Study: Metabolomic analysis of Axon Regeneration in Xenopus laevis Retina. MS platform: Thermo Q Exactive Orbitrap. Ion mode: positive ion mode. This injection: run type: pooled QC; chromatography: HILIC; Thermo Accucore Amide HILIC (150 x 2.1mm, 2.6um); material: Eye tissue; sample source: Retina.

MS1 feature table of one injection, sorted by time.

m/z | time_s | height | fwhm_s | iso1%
97.0765 | 819 | 1.5e5 | 4 | -
453.2093 | 819 | 1.5e5 | 4 | -
432.2801 | 819 | 1.5e5 | 3 | -
408.2448 | 819 | 1.5e5 | 5 | -
425.2868 | 819 | 1.5e5 | 4 | -
160.1332 | 819 | 1.5e5 | 4 | -
342.3364 | 819 | 1.4e5 | 4 | -
551.2530 | 819 | 1.4e5 | 4 | -
364.3418 | 819 | 1.4e5 | 5 | -
389.2505 | 819 | 1.4e5 | 3 | -
150.1277 | 819 | 1.4e5 | 4 | -
374.3414 | 819 | 1.3e5 | 4 | -
144.1383 | 819 | 1.3e5 | 4 | -
212.1492 | 819 | 1.3e5 | 4 | -
507.3292 | 819 | 1.3e5 | 4 | -
299.1828 | 819 | 1.3e5 | 5 | -
328.2327 | 819 | 1.3e5 | 4 | -
713.4446 | 819 | 1.3e5 | 8 | -
272.2945 | 819 | 1.3e5 | 4 | -
355.1148 | 819 | 1.2e5 | 4 | -
326.3778 | 819 | 1.2e5 | 4 | -
90.0919 | 819 | 1.2e5 | 4 | -
257.1358 | 819 | 1.2e5 | 4 | -
339.1294 | 819 | 1.2e5 | 4 | -
174.1852 | 819 | 1.2e5 | 5 | -
228.2685 | 819 | 1.2e5 | 3 | -
729.4184 | 819 | 1.2e5 | 4 | -
186.1853 | 819 | 1.2e5 | 4 | -
205.1910 | 819 | 1.2e5 | 4 | -
389.1774 | 819 | 1.2e5 | 4 | -
213.1096 | 819 | 1.2e5 | 4 | -
278.2324 | 819 | 1.2e5 | 4 | -
136.1121 | 819 | 1.2e5 | 3 | -
301.1619 | 819 | 1.2e5 | 4 | -
336.3106 | 819 | 1.2e5 | 4 | -
329.1722 | 819 | 1.2e5 | 5 | -
441.1762 | 819 | 1.2e5 | 4 | -
118.0865 | 819 | 1.1e5 | 4 | -
546.3995 | 819 | 1.1e5 | 7 | -
233.0784 | 819 | 1.1e5 | 4 | -
602.2368 | 819 | 1.1e5 | 4 | -
101.1078 | 819 | 1.1e5 | 3 | -
551.3549 | 819 | 1.1e5 | 6 | -
270.3153 | 819 | 1.1e5 | 4 | -
634.4519 | 819 | 1.1e5 | 4 | -
407.0498 | 819 | 1.1e5 | 7 | -
294.2789 | 819 | 1.1e5 | 4 | -
172.1695 | 819 | 1.1e5 | 4 | -
312.3621 | 819 | 1.1e5 | 4 | -
157.1699 | 819 | 1.0e5 | 4 | -
148.9934 | 819 | 1.0e5 | 7 | -
457.1325 | 819 | 1.0e5 | 3 | -
122.0966 | 819 | 1.0e5 | 4 | -
242.2841 | 819 | 1.0e5 | 10 | -
373.2194 | 819 | 1.0e5 | 3 | -
571.1217 | 819 | 1.0e5 | 4 | -
339.1200 | 819 | 1.0e5 | 4 | -
752.5147 | 819 | 1.0e5 | 4 | 50
254.1960 | 819 | 1.0e5 | 3 | -
155.1178 | 819 | 9.9e4 | 4 | -
242.9253 | 819 | 9.8e4 | 3 | -
106.0655 | 819 | 9.8e4 | 4 | -
590.4261 | 819 | 9.7e4 | 4 | -
291.2162 | 819 | 9.6e4 | 3 | -
597.1310 | 819 | 9.5e4 | 5 | -
295.0786 | 819 | 9.5e4 | 4 | -
481.2615 | 819 | 9.5e4 | 5 | -
293.0451 | 819 | 9.4e4 | 4 | -
773.4442 | 819 | 9.4e4 | 5 | -
214.2164 | 819 | 9.3e4 | 4 | -
226.0120 | 819 | 9.2e4 | 7 | -
294.2273 | 819 | 9.2e4 | 4 | -
328.3208 | 819 | 9.2e4 | 3 | -
231.1202 | 819 | 9.2e4 | 3 | -
90.9772 | 819 | 9.0e4 | 4 | -
126.1279 | 819 | 9.0e4 | 4 | -
129.1388 | 819 | 9.0e4 | 5 | -
195.1227 | 819 | 9.0e4 | 3 | -
290.1668 | 819 | 8.9e4 | 8 | -
421.0477 | 819 | 8.9e4 | 4 | -
630.2679 | 819 | 8.8e4 | 6 | -
169.1335 | 819 | 8.7e4 | 12 | -
317.0489 | 819 | 8.7e4 | 4 | -
444.3315 | 819 | 8.7e4 | 3 | -
463.3025 | 819 | 8.6e4 | 9 | -
210.1699 | 819 | 8.6e4 | 4 | -
460.2760 | 819 | 8.6e4 | 3 | -
338.1416 | 819 | 8.5e4 | 3 | -
474.2915 | 819 | 8.5e4 | 3 | -
497.2355 | 819 | 8.5e4 | 4 | -
108.0811 | 819 | 8.5e4 | 8 | -
523.3028 | 819 | 8.5e4 | 6 | -
183.1622 | 819 | 8.4e4 | 5 | -
567.3292 | 819 | 8.2e4 | 5 | -
405.2608 | 819 | 8.2e4 | 4 | -
705.1346 | 819 | 8.2e4 | 8 | -
316.3207 | 819 | 8.2e4 | 3 | -
201.1096 | 819 | 8.1e4 | 3 | -
117.1025 | 819 | 8.1e4 | 3 | -
188.1644 | 819 | 8.0e4 | 4 | -
472.3628 | 819 | 8.0e4 | 3 | -
174.1489 | 819 | 7.9e4 | 7 | -
358.3466 | 819 | 7.8e4 | 8 | -
242.2477 | 819 | 7.8e4 | 4 | -
97.0402 | 819 | 7.7e4 | 7 | -
642.3687 | 819 | 7.7e4 | 3 | -
403.0818 | 819 | 7.7e4 | 5 | -
178.1226 | 819 | 7.6e4 | 3 | -
193.1812 | 819 | 7.6e4 | 3 | -
310.2738 | 819 | 7.6e4 | 4 | -
233.2011 | 819 | 7.5e4 | 4 | -
414.3361 | 819 | 7.5e4 | 5 | -
388.3934 | 819 | 7.5e4 | 5 | -
317.1934 | 819 | 7.5e4 | 6 | -
476.3062 | 819 | 7.5e4 | 4 | -
368.3520 | 819 | 7.5e4 | 4 | -
143.1179 | 819 | 7.4e4 | 8 | -
196.1444 | 819 | 7.4e4 | 4 | -
378.3573 | 819 | 7.3e4 | 6 | -
224.1855 | 819 | 7.3e4 | 4 | -
587.1162 | 819 | 7.2e4 | 4 | -
527.2746 | 819 | 7.2e4 | 8 | -
344.2945 | 819 | 7.1e4 | 7 | -
678.4783 | 819 | 7.1e4 | 3 | -
338.1665 | 819 | 7.0e4 | 6 | -
210.1336 | 819 | 6.9e4 | 14 | -
270.2426 | 819 | 6.9e4 | 7 | -
266.1960 | 819 | 6.9e4 | 3 | -
128.1435 | 819 | 6.9e4 | 3 | -
796.5408 | 819 | 6.8e4 | 5 | -
227.1253 | 819 | 6.7e4 | 4 | -
430.9132 | 819 | 6.7e4 | 5 | -
79.9903 | 823 | 8.1e5 | 3 | -
87.0922 | 823 | 2.1e5 | 3 | -
115.1232 | 823 | 1.5e5 | 5 | -
278.0669 | 823 | 1.4e5 | 3 | 36
121.0164 | 823 | 1.2e5 | 4 | -
81.9884 | 823 | 6.8e4 | 3 | -
102.1282 | 824 | 1.4e6 | 3 | 7
88.1127 | 824 | 1.3e6 | 3 | 7
353.1451 | 824 | 1.3e6 | 4 | -
83.0610 | 824 | 1.1e6 | 3 | 5
256.2997 | 824 | 9.9e5 | 4 | -
313.1983 | 824 | 7.3e5 | 4 | 19
146.1175 | 824 | 6.5e5 | 5 | -
217.1046 | 824 | 5.3e5 | 4 | -
215.1253 | 824 | 5.2e5 | 5 | -
280.0965 | 824 | 5.1e5 | 5 | -
337.1461 | 824 | 5.1e5 | 4 | 19
125.1075 | 824 | 4.7e5 | 4 | -
132.1020 | 824 | 4.6e5 | 5 | -
305.1568 | 824 | 4.1e5 | 4 | -
111.0920 | 824 | 3.6e5 | 4 | -
261.1307 | 824 | 3.6e5 | 4 | -
95.0609 | 824 | 3.3e5 | 3 | -
127.1231 | 824 | 3.1e5 | 4 | -
196.2059 | 824 | 2.8e5 | 5 | -
167.1543 | 824 | 2.4e5 | 4 | 14
336.2742 | 824 | 2.3e5 | 4 | -
106.0460 | 824 | 2.2e5 | 3 | -
251.1851 | 824 | 2.2e5 | 5 | -
139.1230 | 824 | 2.1e5 | 4 | -
255.1565 | 824 | 1.9e5 | 4 | 24
100.1125 | 824 | 1.9e5 | 4 | -
81.0454 | 824 | 1.9e5 | 3 | -
393.2092 | 824 | 1.8e5 | 4 | 17
155.1445 | 824 | 1.8e5 | 5 | -
119.1181 | 824 | 1.8e5 | 4 | -
581.3656 | 824 | 1.7e5 | 4 | -
226.9514 | 824 | 1.7e5 | 5 | -
114.1280 | 824 | 1.7e5 | 4 | -
350.1666 | 824 | 1.7e5 | 4 | -
301.0751 | 824 | 1.6e5 | 4 | -
118.1229 | 824 | 1.6e5 | 4 | -
301.3292 | 824 | 1.6e5 | 4 | -
641.3658 | 824 | 1.5e5 | 4 | -
116.1073 | 824 | 1.5e5 | 4 | -
280.0870 | 824 | 1.4e5 | 4 | -
97.0765 | 824 | 1.4e5 | 3 | -
123.0793 | 824 | 1.4e5 | 3 | -
318.2789 | 824 | 1.4e5 | 4 | -
341.2660 | 824 | 1.3e5 | 4 | -
380.2135 | 824 | 1.3e5 | 4 | -
449.2870 | 824 | 1.2e5 | 4 | -
365.1570 | 824 | 1.2e5 | 4 | -
155.1542 | 824 | 1.2e5 | 4 | -
259.1515 | 824 | 1.2e5 | 4 | -
202.1801 | 824 | 1.1e5 | 4 | -
315.1776 | 824 | 1.1e5 | 4 | -
355.2816 | 824 | 1.0e5 | 4 | -
222.1699 | 824 | 1.0e5 | 4 | -
327.2504 | 824 | 1.0e5 | 4 | -
101.1078 | 824 | 9.3e4 | 3 | -
321.1308 | 824 | 8.8e4 | 4 | -
116.1437 | 824 | 8.5e4 | 4 | -
141.1022 | 824 | 8.3e4 | 4 | -
245.1358 | 824 | 8.1e4 | 5 | -
90.0919 | 824 | 8.0e4 | 5 | -
453.2093 | 824 | 7.9e4 | 4 | -
106.0655 | 824 | 7.6e4 | 3 | -
94.0656 | 824 | 7.6e4 | 3 | -
226.0120 | 824 | 7.5e4 | 4 | -
75.0941 | 824 | 7.5e4 | 3 | -
281.0794 | 824 | 7.4e4 | 4 | -
374.3415 | 824 | 7.2e4 | 4 | -
507.3291 | 824 | 7.2e4 | 4 | -
328.2327 | 824 | 7.1e4 | 4 | -
85.0766 | 824 | 7.1e4 | 6 | -
611.3552 | 824 | 6.7e4 | 7 | -
172.1695 | 824 | 6.7e4 | 4 | -
105.0427 | 829 | 8.2e5 | 5 | -
83.0610 | 829 | 1.6e5 | 4 | -
79.9903 | 829 | 1.2e5 | 5 | -
173.0784 | 831 | 1.2e5 | 12 | -
341.2658 | 831 | 9.5e4 | 4 | -
327.2501 | 831 | 9.2e4 | 4 | -
105.1107 | 835 | 7.0e5 | 4 | 2
88.1127 | 835 | 4.6e5 | 4 | -
102.1282 | 835 | 4.5e5 | 4 | -
83.0610 | 835 | 2.0e5 | 7 | -
87.1004 | 835 | 1.4e5 | 4 | -
79.9903 | 835 | 1.1e5 | 7 | -
95.0609 | 835 | 8.7e4 | 4 | -
144.9821 | 836 | 1.0e6 | 4 | 4
86.0970 | 836 | 9.2e5 | 7 | -
263.0887 | 839 | 1.4e6 | 6 | 20
324.1509 | 839 | 9.5e5 | 7 | 21
332.3309 | 839 | 7.2e5 | 7 | 25
353.1451 | 839 | 6.9e5 | 7 | 24
277.1139 | 839 | 6.8e5 | 7 | 20
298.3102 | 839 | 6.4e5 | 7 | 20
113.1076 | 839 | 5.7e5 | 5 | 7
304.2996 | 839 | 5.1e5 | 7 | 20
331.2088 | 839 | 5.0e5 | 7 | 15
282.3153 | 839 | 4.7e5 | 7 | 19
313.1983 | 839 | 4.4e5 | 7 | 15
256.2997 | 839 | 4.0e5 | 7 | 17
215.1254 | 839 | 4.0e5 | 6 | 11
146.1175 | 839 | 4.0e5 | 7 | 7
279.0839 | 839 | 3.7e5 | 7 | 20
300.3259 | 839 | 3.2e5 | 7 | 21
217.1046 | 839 | 3.2e5 | 6 | 8
132.1020 | 839 | 3.0e5 | 7 | -
125.1075 | 839 | 2.8e5 | 7 | 7
337.1461 | 839 | 2.7e5 | 6 | 15
305.1568 | 839 | 2.2e5 | 7 | 11
371.0920 | 839 | 2.1e5 | 7 | 23
127.1231 | 839 | 2.0e5 | 7 | -
261.1307 | 839 | 1.9e5 | 7 | -
360.3621 | 839 | 1.8e5 | 7 | 30
130.1591 | 839 | 1.8e5 | 7 | 12
251.1852 | 839 | 1.6e5 | 7 | 13
203.1754 | 839 | 1.6e5 | 7 | 14
308.2429 | 839 | 1.6e5 | 7 | -
196.2059 | 839 | 1.6e5 | 10 | 14
387.0868 | 839 | 1.5e5 | 7 | 27
296.2946 | 839 | 1.4e5 | 7 | 19
111.0920 | 839 | 1.4e5 | 12 | -
349.1830 | 839 | 1.4e5 | 7 | 15
271.1514 | 839 | 1.4e5 | 7 | 12
139.1230 | 839 | 1.4e5 | 7 | 11
342.1015 | 839 | 1.3e5 | 6 | 22
167.1543 | 839 | 1.3e5 | 7 | -
173.0784 | 839 | 1.3e5 | 7 | -
495.0902 | 839 | 1.2e5 | 7 | 33
255.1565 | 839 | 1.2e5 | 6 | 11
155.1445 | 839 | 1.2e5 | 7 | -
182.1903 | 839 | 1.2e5 | 12 | -
346.3102 | 839 | 1.1e5 | 7 | 20
226.9514 | 839 | 1.1e5 | 7 | -
350.1665 | 839 | 1.1e5 | 6 | 22
301.0751 | 839 | 1.1e5 | 7 | -
493.3133 | 839 | 9.0e4 | 7 | 28
344.2276 | 839 | 8.8e4 | 7 | 13
537.3394 | 839 | 8.7e4 | 7 | 28
118.1229 | 839 | 8.6e4 | 7 | -
380.2134 | 839 | 8.6e4 | 6 | 24
393.2092 | 839 | 8.6e4 | 7 | 17
576.4101 | 839 | 8.5e4 | 7 | 34
119.1181 | 839 | 8.5e4 | 7 | -
479.0953 | 839 | 8.3e4 | 7 | 34
193.1336 | 839 | 8.2e4 | 6 | -
153.1386 | 839 | 7.9e4 | 7 | -
405.0530 | 839 | 7.6e4 | 7 | -
141.1386 | 839 | 7.5e4 | 7 | -
312.2894 | 839 | 7.5e4 | 7 | -
289.1409 | 839 | 7.4e4 | 7 | -
116.1073 | 839 | 7.2e4 | 7 | -
391.1930 | 839 | 7.0e4 | 7 | 31
581.3656 | 839 | 7.0e4 | 7 | 26
511.0852 | 839 | 6.9e4 | 7 | 32
315.1776 | 839 | 6.8e4 | 6 | -
300.2015 | 839 | 6.8e4 | 10 | -
341.2660 | 839 | 6.7e4 | 7 | -
263.0887 | 843 | 1.1e6 | 5 | -
113.1076 | 843 | 4.8e5 | 4 | -
132.1020 | 843 | 2.5e5 | 4 | -
104.1073 | 846 | 1.2e6 | 5 | -
74.0970 | 850 | 1.2e6 | 5 | -
86.0969 | 850 | 4.2e5 | 8 | -
102.0917 | 856 | 5.0e5 | 5 | -
79.9903 | 857 | 1.5e5 | 10 | -
86.0970 | 858 | 1.4e6 | 8 | -
88.1126 | 858 | 2.3e5 | 9 | -
105.0426 | 861 | 1.2e6 | 9 | 4
105.1107 | 861 | 4.2e5 | 9 | 4
87.1003 | 861 | 7.3e4 | 9 | -
279.0930 | 862 | 1.1e6 | 12 | -
273.1669 | 862 | 1.0e6 | 12 | 12
263.0887 | 862 | 8.1e5 | 4 | 19
277.1139 | 862 | 3.8e5 | 4 | 19
332.3308 | 862 | 3.6e5 | 12 | 25
298.3102 | 862 | 3.5e5 | 4 | 18
146.1176 | 862 | 2.5e5 | 4 | 8
304.2996 | 862 | 2.5e5 | 10 | 23
282.3153 | 862 | 2.4e5 | 4 | 20
256.2997 | 862 | 2.2e5 | 4 | 17
279.0839 | 862 | 2.2e5 | 4 | 21
217.1046 | 862 | 2.0e5 | 4 | 7
132.1020 | 862 | 2.0e5 | 4 | 6
300.3259 | 862 | 1.7e5 | 4 | 18
305.1567 | 862 | 1.4e5 | 10 | 14
371.0919 | 862 | 1.2e5 | 10 | -
261.1306 | 862 | 1.2e5 | 10 | 11
127.1231 | 862 | 1.1e5 | 4 | -
337.1460 | 862 | 1.0e5 | 12 | -
360.3620 | 862 | 8.8e4 | 12 | 25
167.1542 | 862 | 7.7e4 | 10 | -
296.2946 | 862 | 7.7e4 | 4 | 21
387.0867 | 862 | 7.7e4 | 12 | 24
271.1513 | 862 | 7.4e4 | 12 | 16
301.0751 | 862 | 6.7e4 | 4 | 18
113.1075 | 869 | 9.5e5 | 4 | -
111.0919 | 869 | 3.8e5 | 4 | -
324.1508 | 872 | 1.3e6 | 14 | 22
105.1107 | 872 | 1.0e6 | 8 | 4
277.1139 | 872 | 9.7e5 | 6 | 18
332.3308 | 872 | 8.8e5 | 13 | 23
331.2087 | 872 | 8.4e5 | 14 | -
298.3103 | 872 | 7.8e5 | 6 | 20
102.1281 | 872 | 7.3e5 | 15 | 6
146.1176 | 872 | 6.2e5 | 4 | 7
304.2997 | 872 | 6.0e5 | 6 | 22
313.1981 | 872 | 5.6e5 | 13 | 18
282.3154 | 872 | 5.5e5 | 6 | 18
125.1074 | 872 | 5.5e5 | 14 | -
279.0839 | 872 | 5.3e5 | 10 | 19
256.2997 | 872 | 5.1e5 | 6 | 16
132.1020 | 872 | 4.8e5 | 4 | 6
217.1046 | 872 | 4.7e5 | 6 | 9
300.3259 | 872 | 3.9e5 | 6 | 20
215.1253 | 872 | 3.8e5 | 4 | 11
305.1568 | 872 | 3.4e5 | 13 | 11
337.1461 | 872 | 3.3e5 | 6 | 23
261.1308 | 872 | 3.2e5 | 6 | 11
371.0919 | 872 | 3.0e5 | 13 | 23
127.1232 | 872 | 2.9e5 | 4 | -
387.0868 | 872 | 2.3e5 | 10 | 24
360.3621 | 872 | 2.2e5 | 10 | 23
251.1851 | 872 | 2.1e5 | 6 | 14
271.1513 | 872 | 1.9e5 | 13 | 11
296.2946 | 872 | 1.8e5 | 6 | 14
203.1754 | 872 | 1.8e5 | 4 | 9
167.1542 | 872 | 1.8e5 | 10 | 13
301.0751 | 872 | 1.7e5 | 4 | 19
141.1386 | 872 | 1.7e5 | 13 | -
493.3130 | 872 | 1.6e5 | 13 | 28
155.1445 | 872 | 1.5e5 | 4 | -
495.0901 | 872 | 1.4e5 | 10 | 39
255.1565 | 872 | 1.3e5 | 4 | -
350.1664 | 872 | 1.3e5 | 14 | 28
346.3102 | 872 | 1.3e5 | 10 | 24
597.3395 | 872 | 1.2e5 | 10 | 26
342.1014 | 872 | 1.2e5 | 8 | -
118.1229 | 872 | 1.2e5 | 10 | -
365.1570 | 872 | 1.1e5 | 6 | 16
479.0954 | 872 | 1.1e5 | 10 | 25
405.0529 | 872 | 1.1e5 | 13 | 19
226.9514 | 872 | 1.1e5 | 6 | -
289.1409 | 872 | 1.1e5 | 10 | 5
259.1515 | 872 | 1.0e5 | 6 | -
641.3656 | 872 | 1.0e5 | 13 | 34
155.1542 | 872 | 1.0e5 | 10 | -
341.2660 | 872 | 1.0e5 | 6 | 19
380.2133 | 872 | 1.0e5 | 13 | 34
553.3133 | 872 | 9.8e4 | 10 | 32
173.0784 | 872 | 9.4e4 | 7 | -
278.0670 | 872 | 9.1e4 | 6 | 40
193.1335 | 872 | 9.0e4 | 13 | -
270.2789 | 872 | 8.9e4 | 9 | 23
312.2894 | 872 | 8.6e4 | 6 | 27
119.1181 | 872 | 8.6e4 | 10 | -
511.0851 | 872 | 8.5e4 | 13 | 30
329.1931 | 872 | 8.3e4 | 14 | -
245.1358 | 872 | 8.0e4 | 6 | -
116.1073 | 872 | 8.0e4 | 10 | -
327.2503 | 872 | 8.0e4 | 7 | -
409.1830 | 872 | 7.9e4 | 14 | 22
318.2920 | 872 | 7.8e4 | 5 | -
330.3152 | 872 | 7.8e4 | 6 | 27
